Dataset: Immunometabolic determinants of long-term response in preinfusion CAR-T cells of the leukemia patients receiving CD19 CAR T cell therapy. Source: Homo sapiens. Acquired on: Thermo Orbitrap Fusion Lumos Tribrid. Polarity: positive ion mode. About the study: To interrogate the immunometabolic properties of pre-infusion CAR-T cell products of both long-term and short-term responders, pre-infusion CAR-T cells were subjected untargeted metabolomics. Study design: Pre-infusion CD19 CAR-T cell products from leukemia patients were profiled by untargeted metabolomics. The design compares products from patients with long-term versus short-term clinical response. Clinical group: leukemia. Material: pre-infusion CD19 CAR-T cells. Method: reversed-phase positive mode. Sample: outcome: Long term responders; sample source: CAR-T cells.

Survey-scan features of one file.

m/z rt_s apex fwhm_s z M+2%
198.087 238 2.4e5 2 - -
139.086 238 1.9e5 6 - -
118.123 238 1.8e5 2 - -
119.035 238 1.7e5 2 - -
371.604 238 1.7e5 4 - -
141.959 238 1.2e6 15 - -
123.100 238 8.9e5 2 - -
334.102 238 8.6e5 4 - -
990.349 238 7.6e5 4 2 -
588.110 238 7.2e5 4 1 -
186.956 238 6.5e5 15 - -
366.133 238 6.4e5 3 - -
603.262 238 6.0e5 2 - -
307.044 238 4.2e5 4 - -
121.158 238 4.1e5 4 - -
138.043 238 3.5e5 2 - -
364.873 238 3.4e5 2 - -
241.155 238 2.5e5 4 - -
130.966 238 2.0e5 25 - -
278.160 238 1.8e5 2 - -
166.157 239 8.2e5 4 - -
120.024 239 3.9e5 11 - -
128.951 239 3.5e5 15 - -
402.094 239 3.3e5 3 - -
325.518 239 3.2e5 3 3 -
244.119 239 3.1e5 3 - -
150.014 239 2.9e5 9 - -
182.985 239 2.9e5 14 - -
138.055 239 2.8e5 20 - -
178.286 239 2.4e5 3 - -
168.160 239 2.4e5 4 - -
113.964 240 1.0e6 4 - -
130.008 240 6.5e5 26 - -
156.138 240 4.1e5 4 - -
122.019 240 3.1e5 8 - -
132.004 240 3.0e5 18 - -
314.159 240 2.2e5 3 - -
172.977 240 2.1e5 14 - -
389.112 241 5.6e5 12 - -
531.289 241 3.3e5 3 2 -
102.013 241 2.4e5 20 - -
223.108 241 2.0e5 3 - -
158.003 241 1.4e6 27 - -
488.235 241 1.1e6 3 1 -
354.528 241 9.3e5 3 3 -
113.964 242 9.9e5 5 - -
464.081 242 6.7e5 9 1 -
150.091 242 4.6e5 6 - -
145.035 242 4.5e5 13 - -
152.071 243 6.0e5 7 1 -
188.092 243 5.4e5 4 - -
454.182 243 4.2e5 3 - -
151.035 243 1.8e5 11 - -
124.076 243 1.7e5 13 - -
173.078 244 3.0e5 6 - -
508.256 244 2.3e5 2 2 -
476.189 244 4.7e5 3 - -
189.123 244 3.3e5 4 - -
271.075 244 3.1e5 4 - -
350.102 244 1.8e5 4 - -
121.089 245 6.8e5 6 - -
125.036 245 5.3e5 5 - -
472.240 245 1.8e5 4 - -
180.088 246 2.3e5 4 - -
151.096 246 2.1e5 10 - -
107.073 246 2.1e5 3 - -
120.081 246 1.8e5 5 - -
460.194 246 3.0e5 3 - -
708.151 247 8.2e5 5 - -
138.091 247 7.7e5 4 1 -
354.579 247 4.9e5 4 - -
359.102 247 2.1e5 3 - -
208.133 247 2.0e5 6 - -
378.133 247 5.7e5 3 - -
122.103 247 4.4e5 6 - -
122.104 247 1.8e5 7 - -
379.098 248 3.1e5 4 - -
367.150 248 5.8e5 3 1 -
125.986 250 5.1e5 19 - -
118.086 250 1.5e6 5 - -
113.964 251 1.2e6 6 - -
178.283 251 1.0e6 3 - -
125.036 251 6.4e5 7 - -
146.154 251 4.0e5 8 - -
403.135 251 4.6e5 5 - -
331.013 251 2.2e5 5 - -
303.013 251 2.0e5 5 - -
399.118 252 1.6e6 3 - -
537.202 252 1.6e6 3 1 -
668.345 252 1.4e6 3 - -
103.050 252 1.3e6 3 - -
387.091 252 1.2e6 2 - -
545.194 252 1.2e6 2 - -
587.182 252 9.9e5 3 - -
149.079 252 9.5e5 3 - -
103.054 252 7.3e5 2 - -
553.172 252 7.0e5 2 - -
409.073 252 6.9e5 2 - -
393.101 252 6.7e5 3 - -
543.171 252 6.6e5 2 - -
